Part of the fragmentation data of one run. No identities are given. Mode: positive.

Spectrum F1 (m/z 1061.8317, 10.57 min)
[158.9599,9] [191.1685,9] [226.9521,16] [242.9264,11] [262.2231,10] [297.2571,9] [318.2299,16] [326.1604,9] [329.2299,12] [333.2469,11] [396.3050,9] [414.1687,10] [456.1669,9] [458.7805,10] [465.2056,9] [534.4116,100] [535.4174,65] [536.4084,12] [550.3878,62] [550.4839,10] [550.6054,10] [551.3824,27] [552.3852,20] [553.3973,12] [556.8481,10] [561.2761,9] [566.8679,9] [570.1469,10] [648.7159,9] [651.0701,9] [740.8947,9] [746.3816,9] [787.8182,9] [882.9270,14] [997.6857,10] [1058.6549,10]

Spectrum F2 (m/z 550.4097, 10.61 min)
[63.0640,27] [96.8817,21] [155.1595,21] [163.1456,23] [169.1068,27] [181.0930,21] [194.1018,24] [198.1823,23] [209.1360,45] [212.1457,23] [226.9561,26] [228.1901,22] [237.1568,22] [239.1561,25] [296.2560,25] [298.3046,23] [300.8261,25] [318.2316,22] [334.2293,100] [335.2330,43] [347.1587,24] [347.9304,26] [350.2358,24] [363.2869,21] [386.1374,21] [414.8734,22] [450.3273,23] [450.8564,22] [473.3844,26] [474.4069,24] [480.7088,29] [483.3130,21] [484.3549,22] [504.2521,23] [547.4295,26] [548.3525,84]

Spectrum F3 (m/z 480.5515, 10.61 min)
[158.9631,29] [159.0810,34] [206.0763,30] [212.1370,34] [228.2295,34] [228.2562,38] [250.0220,37] [254.2472,34] [254.2979,35] [256.2593,100] [257.2964,34] [270.3107,51] [284.3007,31] [292.7617,40] [299.9982,30] [301.2784,29] [322.2295,35] [345.2553,37] [345.6918,29] [352.3733,37] [354.3628,32] [394.4096,30] [410.2570,29] [411.2492,34] [413.2590,48] [414.2656,28] [433.1458,34] [436.4907,30] [440.3704,41] [441.3194,38] [453.0693,31] [478.3202,50] [478.7646,38]

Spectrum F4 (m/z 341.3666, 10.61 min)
[130.1558,100] [154.8621,17] [158.1511,20] [171.1159,15] [210.2195,17] [227.9917,19] [228.2289,47] [229.2737,17] [241.2203,18] [256.2376,17] [257.2612,17] [283.2011,23] [284.1027,18] [284.2945,42] [285.2872,33] [309.2691,17] [309.8503,16] [320.7236,18] [334.7673,23] [339.2686,15] [339.3463,13]

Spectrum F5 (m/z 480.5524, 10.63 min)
[182.9074,46] [184.0531,49] [210.9901,59] [228.2280,47] [242.2761,92] [243.9442,64] [249.1503,65] [254.8433,46] [256.2902,100] [257.2603,80] [257.3083,53] [259.8590,45] [275.7014,52] [284.2968,46] [287.1593,54] [329.2507,46] [354.3662,61] [362.1070,46] [389.3008,52] [392.1114,47] [435.3841,57] [441.3097,89] [444.7610,55] [465.3288,45] [477.3122,48] [477.3686,47] [478.0928,59] [478.2700,61] [478.3499,46] [478.5411,83]

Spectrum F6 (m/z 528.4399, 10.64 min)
[114.0884,42] [131.0851,40] [135.0452,36] [158.9676,32] [163.1425,29] [165.1262,49] [174.0436,31] [182.1572,35] [184.8845,36] [204.0863,70] [226.0239,31] [226.9476,33] [256.9605,34] [302.1037,38] [318.2323,100] [321.8749,29] [336.2573,29] [375.7495,33] [413.2887,39] [446.3622,35] [470.3696,30] [493.2502,34] [508.3077,38] [521.8488,45] [523.8237,33] [524.5847,30] [525.6154,38] [526.2975,29] [526.4246,73] [526.4715,23] [526.6171,35] [526.8435,78]

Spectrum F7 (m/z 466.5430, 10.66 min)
[130.1579,96] [178.1198,70] [181.1526,67] [182.1880,87] [195.8672,78] [197.1981,72] [213.0839,83] [218.9251,78] [226.9510,85] [231.2739,76] [241.2182,72] [271.9030,100] [273.9415,80] [280.1959,81] [298.2764,72] [316.3913,65] [329.2747,69] [394.1938,69] [403.3464,80] [425.1821,81] [449.4564,69] [464.2852,78] [464.5253,74] [465.0402,65]

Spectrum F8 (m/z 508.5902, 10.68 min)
[107.0834,5] [109.1052,4] [142.0627,4] [194.1564,4] [208.0803,5] [226.9584,4] [228.0271,4] [240.9044,4] [256.2657,4] [270.3214,4] [271.3110,8] [278.2541,7] [286.0479,5] [296.2589,21] [311.9134,5] [321.8899,4] [347.9859,5] [366.9566,5] [371.8106,4] [398.2330,4] [428.3752,4] [464.5110,6] [464.9859,4] [466.2453,4] [466.4390,5] [469.1853,5] [488.2747,4] [489.2735,4] [490.5289,4] [492.8812,3] [500.5458,4] [505.3642,5] [506.3578,4] [506.5704,4] [508.5851,100]

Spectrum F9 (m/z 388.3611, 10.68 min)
[140.9028,6] [149.0270,28] [159.1128,6] [167.0341,6] [177.0864,7] [184.8908,12] [226.2185,5] [252.8838,4] [282.2235,7] [311.8571,8] [329.2478,6] [346.2766,5] [372.2482,6] [379.6572,6] [386.1744,5] [386.2900,8] [388.3577,100]

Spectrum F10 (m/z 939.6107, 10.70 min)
[173.1151,3] [179.0890,3] [226.9509,8] [271.7275,3] [288.3075,3] [320.8573,4] [353.8129,4] [362.2481,4] [363.1275,3] [379.9209,3] [415.1857,3] [427.3419,4] [430.9171,3] [458.2057,3] [469.2585,3] [498.9040,3] [500.3542,3] [527.3256,4] [534.4200,8] [535.3930,4] [535.4265,7] [542.2417,4] [566.8926,3] [579.4380,3] [622.3433,3] [639.4215,3] [640.1238,3] [645.5113,3] [662.4321,5] [757.5170,3] [852.5106,3] [867.8032,3] [937.5469,5] [937.6021,6] [937.7630,4] [939.5992,100]

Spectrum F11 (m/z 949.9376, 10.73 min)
[64.0912,6] [158.9642,10] [220.1200,7] [226.9673,8] [239.1831,6] [245.1667,7] [265.7595,7] [296.2631,10] [297.2664,7] [298.2655,6] [302.3559,8] [320.8502,7] [329.2360,6] [349.2632,6] [371.1727,6] [388.3647,11] [436.0407,8] [438.5027,100] [439.5052,33] [440.5183,13] [446.3556,6] [509.5955,8] [513.3418,7] [523.0828,7] [534.4122,14] [535.2878,6] [535.4172,9] [585.4503,6] [589.7241,6] [655.1896,6] [671.1853,6] [679.4396,6] [735.4335,6] [817.5038,6] [901.4927,6] [949.9266,9]

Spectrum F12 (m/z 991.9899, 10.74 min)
[73.0469,9] [87.9631,7] [118.8967,7] [195.1221,7] [226.9524,6] [252.8704,6] [264.1850,7] [267.2670,7] [277.9891,7] [296.2566,11] [297.2649,8] [310.9220,8] [334.2310,6] [336.2534,10] [336.9326,8] [398.9510,7] [400.8494,8] [402.3730,7] [423.3101,8] [447.8962,7] [478.5417,7] [480.3152,7] [480.5544,100] [481.5484,24] [482.5678,8] [521.1315,9] [534.4095,25] [535.4244,11] [551.4130,7] [566.9083,12] [592.2496,9] [648.4926,7] [787.8408,14] [860.6277,7] [957.5029,6] [991.9807,7]

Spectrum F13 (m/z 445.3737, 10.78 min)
[97.0685,29] [130.1628,34] [151.0724,31] [175.0365,24] [189.1605,25] [199.1401,29] [220.1670,23] [226.9551,27] [233.2246,25] [240.9138,38] [242.9186,23] [243.9468,30] [264.9293,32] [270.7660,24] [301.1870,29] [318.2419,100] [319.2411,46] [332.2833,32] [336.2604,23] [349.3298,26] [358.2691,24] [381.2978,26] [383.1967,25] [411.3648,24] [428.3817,25] [442.3068,16] [442.3267,24] [442.4387,25] [443.2975,25] [443.3328,29] [443.3937,23]

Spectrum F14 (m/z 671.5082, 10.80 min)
[144.1117,20] [181.9062,20] [195.0299,23] [207.1300,25] [224.8364,22] [225.9688,21] [226.9510,64] [243.9473,20] [247.1673,19] [283.2895,22] [311.2867,20] [318.2399,84] [321.2636,29] [329.2135,20] [345.1497,42] [356.8460,27] [378.2294,19] [431.3226,100] [447.1475,20] [489.3197,19] [493.8466,19] [497.4000,20] [523.3588,20] [526.4245,28] [554.4182,37] [555.4342,31] [569.4846,21] [572.4519,25] [590.4227,19] [598.4075,58] [598.7074,22] [599.4053,22] [657.4774,20] [667.4709,20] [669.3926,23] [669.5244,22]

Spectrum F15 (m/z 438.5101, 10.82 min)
[113.9484,45] [146.1176,43] [172.1170,39] [187.0029,37] [204.1379,37] [206.0333,50] [210.8229,48] [211.1698,43] [214.2503,100] [215.2543,43] [226.9530,39] [232.0210,43] [240.7752,48] [242.2897,82] [260.0682,42] [270.3077,52] [273.9336,59] [286.0313,45] [294.1836,40] [300.8673,39] [301.3059,66] [302.2290,60] [305.3300,38] [329.0565,46] [369.1442,37] [371.1569,38] [372.1542,38] [373.1548,46] [382.1468,48] [395.8335,37] [436.3574,47] [436.4821,50]

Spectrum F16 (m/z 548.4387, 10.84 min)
[225.0874,2] [239.1645,4] [310.2761,3] [311.2857,3] [332.2557,100] [333.2595,23] [334.2592,4] [350.2643,4] [460.3767,58] [461.3765,21] [462.3765,4] [545.3542,3] [546.3704,2]

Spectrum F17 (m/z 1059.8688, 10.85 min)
[158.9642,4] [226.9482,7] [227.9503,4] [269.8228,3] [296.2663,4] [313.1072,4] [319.2517,4] [343.8893,4] [362.9324,3] [366.2261,4] [379.8987,4] [411.0607,4] [414.2829,5] [431.1529,4] [446.3547,5] [497.5943,4] [519.2908,4] [533.3601,3] [534.4119,100] [534.8941,4] [535.4119,33] [536.4188,16] [537.4178,4] [548.4289,75] [548.5168,4] [548.6334,4] [549.4359,36] [549.9908,5] [550.3804,6] [550.4287,13] [551.4366,7] [563.3638,4] [576.3049,4] [667.3671,3] [752.0383,3] [862.5751,4]

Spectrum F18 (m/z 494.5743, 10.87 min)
[111.1092,42] [116.0553,35] [121.0981,40] [149.0533,42] [156.1009,42] [158.9652,35] [163.1104,31] [172.1140,35] [188.0992,44] [204.0761,70] [226.9517,100] [243.8244,32] [243.9269,35] [252.8788,33] [270.3176,73] [271.3188,33] [289.9094,35] [299.3651,38] [299.9960,35] [318.0079,37] [320.0080,38] [330.0042,33] [368.4270,42] [402.2874,32] [407.2484,31] [408.8605,49] [420.1570,31] [453.7898,33] [455.3272,33] [479.2712,33] [490.8162,31] [491.3394,35] [492.4313,38] [492.5366,52]

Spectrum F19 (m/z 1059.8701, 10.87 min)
[108.0613,3] [214.1949,2] [242.9227,2] [252.8756,3] [267.0219,3] [273.9576,3] [278.3331,3] [294.9375,5] [318.2425,4] [320.8920,3] [345.8704,3] [355.3393,3] [379.9297,3] [381.0012,3] [397.2100,3] [430.9173,3] [446.3679,5] [447.3738,3] [459.4471,3] [494.2791,2] [531.8329,2] [534.2959,4] [534.4138,100] [535.4184,32] [536.4130,9] [544.3484,2] [546.4349,3] [547.7433,2] [548.4266,77] [549.4285,31] [550.4367,6] [635.3997,3] [651.4275,3] [659.1918,2] [736.8504,3] [944.8912,3]

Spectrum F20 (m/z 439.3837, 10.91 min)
[88.0522,58] [102.8700,59] [121.1614,58] [151.0301,62] [164.0673,59] [187.2238,64] [214.2537,64] [215.2684,60] [226.2134,53] [241.1525,66] [243.2773,56] [252.9448,53] [264.8177,52] [270.0185,59] [272.2863,55] [306.8975,64] [309.2064,78] [314.8664,58] [322.7337,62] [335.6604,58] [351.8284,55] [360.6821,58] [371.1672,86] [379.8554,59] [392.3797,63] [393.2448,55] [393.3963,64] [401.7041,58] [405.3822,64] [412.0451,56] [436.9819,60] [437.2356,100]

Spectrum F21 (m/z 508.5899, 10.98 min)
[135.1175,31] [177.1671,31] [179.1674,33] [197.9922,30] [214.1655,30] [226.9526,31] [239.0987,29] [256.1042,30] [256.3066,31] [257.2617,41] [258.2714,32] [271.3185,52] [293.2599,29] [296.2599,100] [303.0156,29] [306.8915,40] [329.3570,32] [342.2780,29] [363.2534,35] [364.2441,31] [367.7317,31] [371.1648,66] [382.3344,31] [408.2004,35] [413.2759,45] [422.3205,31] [424.8693,38] [426.2282,39] [437.3565,61] [439.1441,43] [439.3276,31] [450.5065,32] [470.4021,37] [470.9418,34] [482.3692,34] [506.4738,43]

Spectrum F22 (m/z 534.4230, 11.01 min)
[239.1610,3] [318.2426,65] [319.2464,19] [320.2466,2] [336.2499,1] [446.3636,46] [447.3674,15] [448.3635,2] [534.4157,100]

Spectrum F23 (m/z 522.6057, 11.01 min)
[107.0483,2] [130.1561,2] [140.0413,2] [164.1447,2] [182.8958,2] [216.9308,2] [252.8790,2] [270.3174,10] [271.2904,2] [271.3177,5] [272.3207,2] [289.3517,2] [309.1102,1] [310.2520,2] [318.2393,2] [320.8647,2] [327.3535,2] [337.2540,2] [359.9589,2] [392.3912,2] [396.2563,2] [436.0240,2] [440.5076,2] [455.3149,2] [457.3611,2] [477.4059,2] [480.5550,1] [485.3793,2] [492.5349,2] [502.5409,2] [519.2896,2] [519.3407,2] [520.3931,2] [520.5501,5] [520.5792,5] [522.5989,100]

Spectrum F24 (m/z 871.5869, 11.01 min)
[226.9514,17] [264.1590,6] [266.1878,5] [278.1649,5] [280.0934,6] [336.2586,5] [360.2474,8] [362.9329,7] [371.2263,5] [428.7735,7] [429.3341,9] [438.5028,11] [447.3546,5] [480.5647,14] [481.5564,7] [493.5071,7] [505.2035,5] [508.5887,7] [515.2643,5] [532.8638,5] [533.2547,50] [534.2602,18] [535.2635,7] [564.3018,5] [565.2753,5] [566.8817,7] [592.2697,39] [593.2749,100] [594.2794,39] [595.2863,8] [691.2297,5] [719.8860,5] [823.8892,5] [867.6656,10] [869.4956,7] [869.5744,5]

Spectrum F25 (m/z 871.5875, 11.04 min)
[158.9676,14] [226.9539,23] [243.2171,5] [270.2233,5] [311.2032,5] [313.0070,5] [336.2466,7] [345.9687,6] [368.3565,6] [419.2910,5] [422.2017,6] [423.1223,6] [433.5017,6] [438.4980,12] [448.3915,5] [480.5515,7] [498.8867,8] [521.3412,6] [527.9603,6] [532.3549,6] [533.2604,52] [534.2611,23] [536.2836,7] [565.2721,5] [592.2695,52] [593.2799,100] [594.2781,45] [595.2676,9] [741.3943,5] [789.5858,5] [834.5684,6] [850.4360,5] [867.5892,5] [868.7250,8] [869.6594,7] [869.7306,7]

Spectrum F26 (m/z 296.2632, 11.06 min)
[49.9168,18] [93.0689,13] [95.0829,36] [102.0824,24] [107.0890,39] [109.1044,17] [113.0603,18] [121.1090,19] [122.9845,16] [123.0242,15] [128.1056,20] [133.1010,14] [142.0861,100] [143.0916,11] [149.1190,15] [150.1633,17] [158.0189,13] [158.8681,15] [158.9632,29] [179.1809,23] [182.1582,17] [184.8873,17] [197.1860,17] [204.1784,14] [205.1582,18] [224.1798,14] [226.9542,46] [242.3070,17] [278.2510,40] [279.2495,16] [294.1367,34] [294.2493,20]

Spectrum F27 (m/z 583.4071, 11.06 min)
[111.0819,14] [122.0548,16] [133.0639,14] [169.0943,14] [171.1215,15] [209.1307,13] [231.1313,14] [243.9455,15] [249.1454,16] [251.1650,13] [279.1803,13] [282.1801,13] [296.2641,14] [297.2750,12] [310.2745,16] [318.2469,23] [324.2591,12] [362.9208,13] [380.3564,14] [383.0316,12] [383.2194,100] [384.2307,42] [385.2276,19] [432.3519,15] [447.9041,13] [448.1233,12] [449.0928,12] [459.3915,17] [485.3797,17] [518.2751,14] [525.4586,12] [542.2653,15] [580.2050,12] [580.4103,17] [580.4975,12] [580.5311,12]

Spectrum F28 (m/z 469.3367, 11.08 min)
[95.0744,5] [116.0530,8] [132.9838,5] [150.9984,7] [157.0595,7] [160.0693,6] [161.1514,10] [171.0147,5] [174.1311,5] [184.8920,5] [200.9548,7] [217.0968,6] [242.2852,11] [259.1453,5] [273.1837,6] [280.8886,6] [282.3080,6] [301.9910,6] [305.3655,7] [324.2835,5] [329.1652,6] [335.7919,5] [336.2589,5] [356.6983,9] [359.7796,6] [368.2089,5] [372.4178,7] [388.3615,5] [413.2704,6] [434.3313,5] [436.4915,5] [466.2588,8] [466.5310,100] [466.8281,9] [467.5385,47] [469.3302,59]

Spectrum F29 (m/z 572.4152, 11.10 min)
[107.0500,10] [142.9551,9] [150.1025,8] [152.1454,8] [155.1005,8] [163.1487,9] [192.1139,12] [215.1427,8] [251.0593,8] [269.2087,10] [277.1856,8] [287.1747,9] [288.3394,11] [293.7753,11] [305.1714,9] [310.2684,13] [311.2684,11] [318.2437,13] [322.2199,10] [336.9496,8] [344.2001,31] [345.1951,9] [346.2039,10] [348.3921,12] [359.2685,9] [392.3386,8] [471.3433,13] [487.3615,8] [511.3758,9] [569.3922,10] [569.4543,17] [569.9874,8] [570.3282,8] [570.4146,22] [570.8192,9] [572.4091,100]

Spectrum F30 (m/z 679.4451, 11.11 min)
[51.9149,11] [138.0601,9] [145.0975,8] [146.1177,15] [177.1621,8] [206.9493,8] [218.1159,9] [235.1374,8] [240.9955,9] [242.9769,8] [247.0735,8] [252.8758,9] [258.1120,9] [260.0757,8] [299.2035,8] [302.1956,8] [320.8662,8] [323.2245,9] [337.1688,8] [382.2767,8] [406.2011,8] [468.9408,8] [478.3440,8] [495.2695,10] [496.0110,10] [498.2520,8] [542.1177,8] [583.5615,8] [598.5021,8] [609.5073,9] [643.4875,9] [654.4335,9] [675.4640,11] [677.4371,10] [677.6537,8] [679.4369,100]

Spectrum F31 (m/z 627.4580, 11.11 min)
[118.1203,48] [137.0890,41] [158.9661,45] [182.0751,38] [189.1244,39] [224.1562,43] [235.1305,43] [261.1488,41] [263.1305,38] [283.2021,38] [292.1573,54] [296.2571,57] [297.3199,45] [311.2956,57] [313.3153,38] [318.2290,46] [334.2410,54] [340.3447,39] [341.3514,41] [352.8954,43] [367.9384,39] [391.8854,38] [431.3210,39] [444.1765,38] [485.3820,47] [492.7806,54] [518.4298,39] [550.9064,42] [557.8180,51] [564.4229,39] [583.4410,91] [584.4485,56] [624.6374,55] [625.4366,100] [625.4985,54] [625.6267,57]

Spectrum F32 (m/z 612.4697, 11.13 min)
[145.1016,6] [179.0896,7] [184.8941,7] [195.1176,6] [197.1942,7] [207.1229,7] [221.1483,8] [268.1634,7] [279.1558,6] [284.9348,6] [296.2561,21] [297.2601,9] [298.3145,6] [302.1941,6] [317.2028,48] [318.2378,100] [319.2385,44] [321.2401,7] [333.2134,7] [340.1924,7] [384.2814,6] [414.2954,19] [415.0065,7] [416.3130,7] [427.1600,7] [469.3393,7] [497.2774,7] [501.3996,7] [518.5627,7] [526.3419,6] [560.4081,7] [579.0624,7] [596.0089,8] [603.2410,6] [609.4359,16] [610.6348,7]

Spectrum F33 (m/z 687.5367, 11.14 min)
[119.0845,17] [158.1308,18] [191.0854,18] [195.1232,18] [260.1674,17] [277.1743,17] [289.1428,17] [291.1633,18] [321.2553,18] [323.9640,17] [336.2480,17] [361.8652,17] [366.7350,25] [375.1716,17] [388.2450,20] [390.2558,58] [391.2944,24] [445.3395,27] [488.3772,25] [491.3477,21] [541.3367,18] [553.4196,17] [555.4247,30] [586.4428,52] [587.4484,20] [588.4555,42] [589.4539,30] [591.8571,19] [614.4322,48] [615.4415,39] [616.4347,26] [654.7612,17] [656.5022,50] [683.4864,21] [684.4951,25] [685.4345,100]

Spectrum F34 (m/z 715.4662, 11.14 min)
[122.0939,71] [130.1572,46] [137.0557,44] [157.1089,54] [179.1162,58] [211.0598,45] [212.1541,46] [213.1554,47] [243.1556,54] [252.1408,45] [296.2636,48] [301.2070,68] [330.1763,45] [357.2065,54] [424.2938,46] [469.3221,54] [508.9951,45] [517.8065,45] [525.8170,49] [535.3476,69] [543.2647,50] [549.3450,100] [553.4149,45] [626.9071,47] [642.4326,52] [645.3571,47] [645.4787,63] [687.4104,99] [688.3980,55] [697.4469,65] [698.4564,47] [704.3563,47] [713.4215,49] [713.4342,60] [713.4527,80] [713.5472,96]

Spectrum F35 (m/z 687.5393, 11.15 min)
[208.1394,24] [226.9960,25] [247.2207,24] [251.2220,20] [280.1674,18] [302.3139,33] [305.2349,17] [318.3027,22] [320.3247,36] [321.2729,20] [364.3585,18] [365.3204,18] [372.3306,21] [388.3105,20] [390.3405,53] [445.4333,20] [449.4273,18] [487.4435,18] [508.5873,20] [513.4688,30] [570.5386,35] [571.5638,17] [584.5729,20] [586.5613,27] [588.5900,44] [589.5820,23] [605.3981,21] [614.5674,45] [615.5639,42] [655.6343,77] [656.6404,21] [684.5532,27] [685.4023,18] [685.5706,100] [685.6208,35] [685.6600,43]

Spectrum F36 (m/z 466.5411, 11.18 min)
[146.1725,36] [216.1923,39] [227.0375,37] [249.9205,52] [263.2833,37] [274.9241,34] [293.1351,33] [300.1256,44] [301.7417,35] [324.1562,45] [327.1086,31] [328.3266,35] [329.3069,100] [329.3843,54] [341.2451,34] [396.3624,33] [403.3366,37] [405.3656,34] [427.2433,32] [441.4938,47] [447.4279,32] [452.9947,35] [462.2052,34] [462.5403,22] [463.4771,37] [463.5114,32] [466.5463,43]

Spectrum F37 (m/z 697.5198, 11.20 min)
[123.0635,4] [161.1679,5] [197.2003,4] [204.1419,5] [227.0012,5] [244.0188,4] [291.2294,5] [302.3145,4] [311.3338,4] [332.3294,9] [333.3121,6] [335.2946,5] [366.2995,4] [402.3643,5] [417.8824,4] [425.0250,4] [469.4296,4] [496.9491,4] [530.5591,7] [553.9930,4] [556.5463,8] [557.5389,6] [567.0034,4] [582.5869,4] [601.4851,4] [607.4504,4] [628.5714,5] [629.6512,100] [630.6570,46] [631.0258,4] [631.6571,12] [632.6680,4] [633.6703,4] [694.6348,6] [695.5716,6] [695.6334,5]

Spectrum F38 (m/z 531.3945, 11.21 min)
[111.9378,5] [112.8959,5] [147.0164,6] [151.1381,5] [158.1549,5] [190.0906,5] [191.1018,6] [209.1408,5] [209.1634,6] [227.0020,8] [232.1890,5] [239.2141,5] [242.2870,5] [296.3215,8] [304.2500,6] [318.0956,5] [318.3069,100] [319.3033,16] [322.1090,6] [336.3305,8] [382.7853,5] [395.2968,5] [398.1949,5] [398.2751,5] [402.4044,9] [445.8865,5] [446.4508,66] [447.4499,8] [462.0735,6] [488.5720,6] [489.5684,5] [525.2183,5] [528.5714,8] [529.4279,6] [529.4809,6] [529.5775,9]

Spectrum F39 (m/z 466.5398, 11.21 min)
[55.9615,66] [101.0448,96] [140.1669,71] [147.1227,100] [160.0026,66] [184.1579,64] [216.9610,68] [242.2959,77] [254.1365,64] [256.3210,93] [280.9982,89] [292.2697,80] [296.3267,71] [298.3374,64] [309.8290,98] [318.0956,96] [329.2345,71] [329.3186,93] [364.8458,64] [376.8736,71] [381.3342,68] [389.6934,68] [411.7046,73] [439.1830,68] [447.9568,71] [463.4905,52]

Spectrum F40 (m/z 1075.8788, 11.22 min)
[180.0723,5] [226.9523,21] [234.1158,5] [261.1750,5] [266.1127,5] [304.1992,5] [349.2923,5] [352.8983,5] [400.2671,5] [413.2799,5] [415.9424,5] [418.2755,5] [466.2905,5] [466.5360,8] [470.3390,5] [478.3535,5] [479.3813,5] [505.7306,5] [516.4119,5] [534.4583,5] [538.9814,5] [548.4809,5] [556.4346,7] [568.3598,5] [586.1760,5] [629.5264,100] [630.5300,38] [631.5290,14] [680.4346,5] [728.7870,7] [821.7984,5] [906.8466,5] [1006.5050,5] [1009.6767,6] [1009.7231,6] [1054.7207,5]

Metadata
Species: Cyanobacteria
MS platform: maXis
Method: maXis instrument
Dataset: Cyanobacterial collection Plate31
MassIVE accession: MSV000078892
